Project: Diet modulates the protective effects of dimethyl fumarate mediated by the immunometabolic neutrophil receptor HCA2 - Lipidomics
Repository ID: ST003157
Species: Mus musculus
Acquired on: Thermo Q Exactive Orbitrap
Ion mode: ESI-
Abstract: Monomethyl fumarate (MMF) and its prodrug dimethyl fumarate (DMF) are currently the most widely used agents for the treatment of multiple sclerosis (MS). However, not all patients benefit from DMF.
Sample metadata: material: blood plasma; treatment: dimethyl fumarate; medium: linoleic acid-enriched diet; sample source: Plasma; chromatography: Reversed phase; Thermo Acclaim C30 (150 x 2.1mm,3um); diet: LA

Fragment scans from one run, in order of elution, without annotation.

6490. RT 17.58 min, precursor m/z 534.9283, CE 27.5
abundant (50-100%): 91.976
less abundant (15-50%): 210.226,240.928,446.470

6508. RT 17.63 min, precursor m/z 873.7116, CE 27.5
abundant (50-100%): 813.685
less abundant (15-50%): 78.960,91.974,168.044
low abundance (0-15%): 193.189,353.855,789.961

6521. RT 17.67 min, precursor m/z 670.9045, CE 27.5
abundant (50-100%): 91.975
less abundant (15-50%): 51.029,64.977,112.987,136.167,226.088,248.816,251.242

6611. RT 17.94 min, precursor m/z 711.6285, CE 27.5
abundant (50-100%): 61.988
low abundance (0-15%): 91.972,91.978,176.099,338.235,455.775,522.022,587.508,705.683

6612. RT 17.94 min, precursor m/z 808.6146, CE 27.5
abundant (50-100%): 91.975,115.922
less abundant (15-50%): 158.976,181.867,194.211,230.972

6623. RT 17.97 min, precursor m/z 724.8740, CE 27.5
abundant (50-100%): 91.976
less abundant (15-50%): 112.987,143.145,176.857,180.975,200.174,217.937,248.959,288.756,529.592

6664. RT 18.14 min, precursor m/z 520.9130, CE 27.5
abundant (50-100%): 91.978,112.987
less abundant (15-50%): 66.056,136.929,254.997,266.003,352.414

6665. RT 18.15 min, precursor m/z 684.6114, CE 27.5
abundant (50-100%): 91.978
less abundant (15-50%): 62.997,78.071,191.861,192.916,202.166,310.753,359.075

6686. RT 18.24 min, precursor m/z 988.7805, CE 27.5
abundant (50-100%): 331.264
less abundant (15-50%): 91.974,988.778
low abundance (0-15%): 78.959,167.124,479.088,611.541,639.598,820.732

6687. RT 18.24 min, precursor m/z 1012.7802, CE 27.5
abundant (50-100%): 91.975,283.244,327.234
less abundant (15-50%): 146.156,281.250,310.010,369.684,486.856,510.487,702.551,988.382,1012.777

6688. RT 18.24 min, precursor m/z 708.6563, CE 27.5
abundant (50-100%): 91.974,406.406,662.648
less abundant (15-50%): 51.988,212.003,333.031,446.421,447.340,463.676,620.413,645.140

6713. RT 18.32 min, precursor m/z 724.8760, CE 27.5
abundant (50-100%): 91.977
less abundant (15-50%): 77.066,418.941,647.070

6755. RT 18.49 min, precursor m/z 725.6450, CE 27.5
abundant (50-100%): 61.988,91.975
less abundant (15-50%): 61.912,78.970,136.102,408.085,599.765

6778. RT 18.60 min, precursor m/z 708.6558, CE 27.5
abundant (50-100%): 91.972,91.978
less abundant (15-50%): 69.074,210.984,566.785

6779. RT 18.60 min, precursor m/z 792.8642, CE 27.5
abundant (50-100%): 112.987,248.961
less abundant (15-50%): 91.978,106.116,138.820,157.073,278.116,340.298,496.814,509.193,605.292

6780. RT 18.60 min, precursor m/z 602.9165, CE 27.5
abundant (50-100%): 91.972,91.977,112.987,336.350
less abundant (15-50%): 54.924,263.806,270.212

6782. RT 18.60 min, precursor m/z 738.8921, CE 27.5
abundant (50-100%): 91.977
less abundant (15-50%): 60.019,132.108,132.118,169.074,383.396,386.936

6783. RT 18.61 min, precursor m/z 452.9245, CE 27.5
abundant (50-100%): 112.987
less abundant (15-50%): 91.976
low abundance (0-15%): 76.057,93.074,184.002,316.369

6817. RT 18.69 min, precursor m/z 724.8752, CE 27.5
abundant (50-100%): 91.977,112.988,248.961
less abundant (15-50%): 50.920,180.975,235.035

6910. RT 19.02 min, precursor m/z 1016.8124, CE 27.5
abundant (50-100%): 331.264
less abundant (15-50%): 91.977
low abundance (0-15%): 119.885,127.903,150.184,243.857,342.291,442.250,472.096,474.757,625.878,660.315,702.545,1016.804

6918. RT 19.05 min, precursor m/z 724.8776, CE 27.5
abundant (50-100%): 91.975
less abundant (15-50%): 57.910,144.850,247.951,270.909,704.295

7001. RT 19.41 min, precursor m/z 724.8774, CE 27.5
abundant (50-100%): 91.974
less abundant (15-50%): 61.016,91.980,102.025,112.987,124.866,168.174,180.973,217.041,248.960,552.815

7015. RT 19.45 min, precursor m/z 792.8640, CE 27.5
abundant (50-100%): 91.975,112.987
less abundant (15-50%): 226.148,248.961

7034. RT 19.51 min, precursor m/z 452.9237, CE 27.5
abundant (50-100%): 112.987
less abundant (15-50%): 91.975,180.974
low abundance (0-15%): 51.067,144.988,226.739

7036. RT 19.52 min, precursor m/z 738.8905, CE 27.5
abundant (50-100%): 80.991,91.972,91.977,112.987,141.154,232.037,248.960,609.515,683.608
less abundant (15-50%): 60.063

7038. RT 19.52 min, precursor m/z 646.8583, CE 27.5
abundant (50-100%): 91.971,91.977,238.931
less abundant (15-50%): 54.045,63.998,157.042,251.205,276.281,607.220

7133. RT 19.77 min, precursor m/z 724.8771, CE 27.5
abundant (50-100%): 91.977
less abundant (15-50%): 112.987,229.130,241.218,248.961,263.019,584.865

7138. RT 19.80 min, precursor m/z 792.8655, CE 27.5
abundant (50-100%): 91.973,112.988
less abundant (15-50%): 61.900,72.909,115.991,154.952,178.219,193.947,248.962,323.393,337.297,418.460,777.275

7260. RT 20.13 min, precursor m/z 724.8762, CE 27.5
abundant (50-100%): 91.974,112.987,180.975,248.958,260.842,321.662,344.865,629.503
less abundant (15-50%): 343.109,391.444

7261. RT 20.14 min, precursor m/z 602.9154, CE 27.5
abundant (50-100%): 91.978,112.987,180.974,388.340,402.225
less abundant (15-50%): 64.013,100.988,235.275,268.752

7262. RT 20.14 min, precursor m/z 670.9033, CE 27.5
abundant (50-100%): 91.975,112.987
less abundant (15-50%): 61.988,81.676,92.588,197.567,200.703,212.553,427.604

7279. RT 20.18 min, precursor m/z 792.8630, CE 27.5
abundant (50-100%): 91.978
less abundant (15-50%): 60.910,112.987,248.961,297.346,666.943

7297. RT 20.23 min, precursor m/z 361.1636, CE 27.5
abundant (50-100%): 221.156,236.106
less abundant (15-50%): 293.176
low abundance (0-15%): 71.014,78.035,91.974,220.148,361.162

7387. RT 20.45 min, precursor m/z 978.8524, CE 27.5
abundant (50-100%): 91.972,91.979,303.233
less abundant (15-50%): 124.917,151.870,172.974,192.054,223.019,332.114,371.408,404.978,542.532

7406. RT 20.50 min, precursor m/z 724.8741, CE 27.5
abundant (50-100%): 91.978,112.987,248.961
less abundant (15-50%): 62.076,90.901,146.935,189.837,247.737,265.974

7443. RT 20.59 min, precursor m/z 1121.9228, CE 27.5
abundant (50-100%): 281.249,779.647,1061.907
less abundant (15-50%): 91.973,168.044
low abundance (0-15%): 78.959,91.979,209.863,215.056,283.265,289.281,777.628,916.015

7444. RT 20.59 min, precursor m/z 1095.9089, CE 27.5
abundant (50-100%): 255.233,779.643,1035.878
less abundant (15-50%): 78.960,91.976,168.044,197.118,281.249,317.669,628.936,747.250,753.631
low abundance (0-15%): 372.113

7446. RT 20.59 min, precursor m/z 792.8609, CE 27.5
abundant (50-100%): 91.977,112.987
less abundant (15-50%): 97.942,100.996,217.018,238.080

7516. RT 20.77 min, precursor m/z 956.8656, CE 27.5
abundant (50-100%): 91.972,91.978,281.248
less abundant (15-50%): 80.089,83.979,303.041,324.796,480.104,485.944,751.727,851.010

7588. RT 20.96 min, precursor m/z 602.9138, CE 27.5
abundant (50-100%): 91.976
less abundant (15-50%): 80.116,108.052,212.013,248.098,339.738
